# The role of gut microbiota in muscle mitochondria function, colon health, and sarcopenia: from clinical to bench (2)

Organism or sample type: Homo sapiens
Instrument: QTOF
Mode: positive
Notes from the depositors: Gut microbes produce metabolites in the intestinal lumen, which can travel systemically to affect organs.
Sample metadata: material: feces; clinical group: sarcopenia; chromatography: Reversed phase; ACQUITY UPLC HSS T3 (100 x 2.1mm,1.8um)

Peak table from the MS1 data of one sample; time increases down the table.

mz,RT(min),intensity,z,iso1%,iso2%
79.055,3.01,4.8e2,-,-,-
340.211,3.01,4.6e2,-,-,-
395.132,3.01,4.1e2,-,-,-
237.075,3.01,3.5e2,-,-,-
83.085,3.01,3.3e2,-,-,-
126.091,3.02,1.4e3,-,-,-
273.180,3.02,3.1e2,-,-,-
512.317,3.03,4.5e2,-,-,-
298.200,3.03,4.1e2,-,-,-
235.095,3.03,3.9e2,-,-,-
173.096,3.04,1.4e3,-,-,-
191.108,3.04,1.4e3,-,-,-
223.044,3.04,1.4e3,-,-,-
113.097,3.04,9.1e2,-,-,-
183.102,3.04,6.5e2,-,-,-
207.078,3.04,5.7e2,-,-,-
107.049,3.04,5.3e2,-,-,-
444.149,3.04,5.2e2,-,-,-
309.131,3.04,4.9e2,-,-,-
273.124,3.04,3.8e2,-,-,-
264.070,3.04,3.5e2,-,-,-
123.081,3.04,3.5e2,-,-,-
95.085,3.05,7.7e2,-,-,-
249.110,3.05,5.6e2,-,-,-
229.065,3.05,5.5e2,-,-,-
217.155,3.05,4.3e2,-,-,-
283.066,3.05,4.0e2,-,-,-
146.117,3.05,3.5e2,-,-,-
407.185,3.05,7.2e2,-,-,-
113.986,3.05,5.2e2,-,-,-
299.196,3.05,5.1e2,-,-,-
332.197,3.05,4.4e2,-,-,-
337.175,3.05,3.7e2,-,-,-
125.059,3.05,2.9e2,-,-,-
402.234,3.06,5.5e2,-,-,-
212.091,3.06,4.4e2,-,-,-
267.121,3.07,1.1e3,-,-,-
87.044,3.07,3.2e2,-,-,-
371.227,3.08,1.1e3,-,-,-
409.183,3.08,1.0e3,-,-,-
